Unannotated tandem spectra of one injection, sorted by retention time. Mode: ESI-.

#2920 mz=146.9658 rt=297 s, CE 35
m/z 61.988 | 100; 77.927 | 5; 81.955 | 6; 83.985 | 5; 91.025 | 5; 102.931 | 27; 122.001 | 6; 146.965 | 8

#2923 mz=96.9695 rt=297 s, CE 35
m/z 78.959 | 100; 79.957 | 95; 91.114 | 2

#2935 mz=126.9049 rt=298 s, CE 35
m/z 50.529 | 4; 64.440 | 4; 85.740 | 5; 86.670 | 5; 87.738 | 5; 99.801 | 4; 114.099 | 6; 126.904 | 100

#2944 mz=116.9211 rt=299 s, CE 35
m/z 73.029 | 3; 99.925 | 100; 100.925 | 3

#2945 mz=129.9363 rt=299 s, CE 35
m/z 55.107 | 10; 56.586 | 9; 58.116 | 10; 61.395 | 11; 61.988 | 100; 62.376 | 10; 64.742 | 11; 74.488 | 11; 88.040 | 30; 91.357 | 12; 95.762 | 11; 114.975 | 12; 117.513 | 13

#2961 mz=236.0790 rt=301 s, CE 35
m/z 87.925 | 2; 88.932 | 5; 101.940 | 100; 102.948 | 27; 145.930 | 52; 146.938 | 9; 206.067 | 4; 236.077 | 2

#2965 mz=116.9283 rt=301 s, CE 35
m/z 73.029 | 2; 99.925 | 100; 100.925 | 3; 116.928 | 87

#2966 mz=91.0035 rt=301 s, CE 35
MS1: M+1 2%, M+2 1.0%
m/z 51.023 | 100; 56.043 | 92; 59.762 | 99; 62.267 | 85; 73.753 | 91; 87.240 | 94

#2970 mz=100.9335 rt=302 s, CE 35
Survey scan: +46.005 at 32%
m/z 52.473 | 77; 53.667 | 83; 58.804 | 95; 61.217 | 100; 61.653 | 88; 65.447 | 95; 93.169 | 83; 93.368 | 86; 93.584 | 85

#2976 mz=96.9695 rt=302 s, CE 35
m/z 78.959 | 100; 79.957 | 97

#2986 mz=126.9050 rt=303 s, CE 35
m/z 50.477 | 4; 72.731 | 5; 72.830 | 5; 76.892 | 5; 85.425 | 5; 90.464 | 5; 101.676 | 5; 105.767 | 5; 109.622 | 4; 125.256 | 5; 126.904 | 100

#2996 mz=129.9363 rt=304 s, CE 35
m/z 61.988 | 100; 88.040 | 29; 97.867 | 12; 104.875 | 11; 117.123 | 11

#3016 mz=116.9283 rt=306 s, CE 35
m/z 99.925 | 100; 100.926 | 3; 116.928 | 89

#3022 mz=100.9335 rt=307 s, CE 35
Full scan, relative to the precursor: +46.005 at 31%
m/z 53.147 | 100; 56.935 | 89; 58.373 | 89; 63.860 | 89; 65.171 | 85; 66.100 | 83; 66.435 | 83; 67.322 | 86; 67.892 | 84; 74.668 | 92; 77.698 | 80

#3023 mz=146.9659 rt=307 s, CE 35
m/z 61.988 | 100; 62.901 | 4; 89.060 | 4; 100.925 | 7; 102.931 | 19; 129.071 | 5; 146.965 | 5

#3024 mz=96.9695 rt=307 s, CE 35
m/z 76.978 | 2; 78.959 | 100; 79.957 | 95

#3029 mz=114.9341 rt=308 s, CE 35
m/z 72.405 | 10; 83.778 | 10; 87.200 | 12; 97.931 | 88; 114.933 | 100

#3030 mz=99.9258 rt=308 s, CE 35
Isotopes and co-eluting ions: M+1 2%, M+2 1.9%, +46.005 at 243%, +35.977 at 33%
m/z 54.455 | 24; 59.266 | 22; 59.401 | 20; 67.683 | 22; 80.760 | 22; 83.501 | 25; 84.897 | 20; 87.846 | 20; 92.802 | 20; 99.925 | 100

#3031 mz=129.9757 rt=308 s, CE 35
m/z 58.837 | 10; 61.988 | 100; 88.040 | 22; 91.790 | 11; 127.781 | 11

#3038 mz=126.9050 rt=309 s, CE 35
m/z 51.438 | 4; 53.166 | 4; 55.600 | 4; 56.535 | 5; 65.706 | 4; 73.911 | 5; 75.513 | 4; 75.541 | 4; 76.229 | 4; 80.212 | 4; 96.150 | 4; 96.743 | 5; 126.904 | 100

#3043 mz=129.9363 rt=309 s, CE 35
m/z 58.962 | 12; 61.988 | 100; 88.040 | 29; 128.062 | 13

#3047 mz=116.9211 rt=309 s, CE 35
m/z 99.925 | 100; 100.925 | 2

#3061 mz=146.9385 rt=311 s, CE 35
m/z 61.988 | 100; 66.065 | 4; 88.979 | 4; 89.024 | 5; 100.925 | 6; 102.931 | 27

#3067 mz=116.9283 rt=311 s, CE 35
m/z 99.925 | 100; 100.925 | 4; 116.928 | 89

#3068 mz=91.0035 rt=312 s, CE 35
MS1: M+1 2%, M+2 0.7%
m/z 56.437 | 100; 60.348 | 77

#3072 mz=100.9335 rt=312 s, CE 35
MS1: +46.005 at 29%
m/z 50.608 | 76; 54.284 | 82; 56.497 | 92; 81.656 | 95; 82.943 | 100; 95.091 | 90

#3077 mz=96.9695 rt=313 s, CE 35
m/z 78.959 | 100; 79.957 | 95

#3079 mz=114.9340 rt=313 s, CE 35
m/z 51.767 | 10; 55.819 | 10; 56.802 | 10; 59.260 | 11; 65.946 | 9; 66.410 | 10; 78.194 | 11; 96.752 | 14; 97.931 | 100; 114.933 | 83

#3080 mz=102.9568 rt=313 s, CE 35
m/z 53.320 | 88; 53.578 | 100; 67.237 | 84; 68.407 | 83

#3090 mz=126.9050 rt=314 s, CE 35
m/z 64.363 | 5; 69.307 | 4; 70.404 | 5; 72.569 | 5; 74.779 | 5; 94.180 | 5; 118.908 | 5; 126.904 | 100

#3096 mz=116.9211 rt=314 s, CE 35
m/z 73.029 | 3; 99.925 | 100; 100.925 | 3

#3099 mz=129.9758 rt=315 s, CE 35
m/z 52.123 | 12; 52.503 | 12; 59.412 | 11; 60.682 | 11; 61.988 | 100; 62.405 | 12; 65.545 | 10; 75.503 | 10; 75.610 | 11; 82.289 | 12; 88.040 | 31; 94.574 | 10; 97.168 | 10; 114.405 | 11; 116.435 | 14

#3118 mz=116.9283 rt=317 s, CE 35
m/z 99.925 | 100; 100.925 | 4; 116.928 | 88

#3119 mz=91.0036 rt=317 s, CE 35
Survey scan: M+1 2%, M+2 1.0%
m/z 55.136 | 80; 57.268 | 73; 58.076 | 93; 68.994 | 98; 74.547 | 91; 79.145 | 98; 86.950 | 100; 87.718 | 98

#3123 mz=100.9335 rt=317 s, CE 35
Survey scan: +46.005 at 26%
m/z 55.841 | 86; 66.551 | 85; 69.316 | 100; 78.625 | 75; 89.624 | 81; 90.565 | 78; 91.043 | 87; 96.312 | 77

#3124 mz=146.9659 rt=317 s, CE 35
m/z 61.988 | 100; 89.024 | 6; 100.933 | 5; 102.931 | 19

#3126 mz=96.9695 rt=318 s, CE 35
m/z 78.959 | 98; 79.957 | 100

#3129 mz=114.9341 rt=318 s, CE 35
m/z 80.984 | 10; 81.111 | 9; 97.931 | 94; 114.933 | 100

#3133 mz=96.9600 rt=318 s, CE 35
m/z 78.959 | 41; 79.957 | 36; 96.960 | 100

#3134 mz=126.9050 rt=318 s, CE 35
m/z 55.488 | 5; 60.308 | 4; 87.794 | 4; 121.300 | 4; 126.904 | 100

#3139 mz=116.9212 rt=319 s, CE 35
m/z 73.029 | 3; 99.925 | 100; 100.925 | 3

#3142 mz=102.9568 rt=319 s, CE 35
m/z 55.106 | 81; 58.372 | 90; 71.221 | 84; 75.455 | 93; 76.848 | 100

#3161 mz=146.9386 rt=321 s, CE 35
m/z 61.988 | 100; 77.951 | 4; 82.105 | 4; 89.024 | 6; 93.933 | 5; 98.118 | 4; 100.925 | 5; 100.933 | 7; 102.931 | 17; 102.937 | 9; 133.922 | 4

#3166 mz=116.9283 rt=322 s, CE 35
m/z 99.925 | 100; 100.925 | 3; 116.928 | 86

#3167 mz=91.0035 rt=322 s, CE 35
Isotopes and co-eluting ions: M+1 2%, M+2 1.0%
m/z 60.689 | 100; 81.262 | 100; 82.568 | 96

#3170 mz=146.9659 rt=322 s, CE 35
m/z 61.988 | 100; 68.079 | 4; 76.954 | 4; 78.042 | 4; 90.968 | 4; 100.925 | 7; 100.933 | 5; 102.931 | 23; 102.937 | 6

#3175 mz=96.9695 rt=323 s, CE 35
m/z 61.030 | 2; 78.959 | 100; 79.957 | 100

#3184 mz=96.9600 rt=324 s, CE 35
m/z 78.959 | 36; 79.957 | 37; 96.960 | 100

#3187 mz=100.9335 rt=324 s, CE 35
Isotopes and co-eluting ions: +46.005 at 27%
m/z 53.815 | 92; 54.554 | 100; 61.171 | 92; 70.540 | 97; 79.704 | 90; 86.373 | 89; 86.732 | 86; 89.785 | 84; 98.753 | 95

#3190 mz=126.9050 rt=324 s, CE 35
m/z 55.082 | 5; 84.901 | 4; 91.879 | 4; 107.032 | 4; 126.904 | 100

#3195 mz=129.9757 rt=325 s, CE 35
m/z 52.930 | 10; 61.988 | 100; 76.905 | 10; 87.012 | 11; 88.040 | 26; 97.939 | 10

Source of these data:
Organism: Homo sapiens
Mass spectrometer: Thermo Fusion Tribrid Orbitrap
Material: colon biopsy
Clinical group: ulcerative colitis
Treatment: after FMT-AID
Run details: chromatography: Reversed phase; ACQUITY UPLC CSH C18 (100 x 1 mm, 1.7 um); factor: Post-FMT; sample source: Biopsy
Dataset: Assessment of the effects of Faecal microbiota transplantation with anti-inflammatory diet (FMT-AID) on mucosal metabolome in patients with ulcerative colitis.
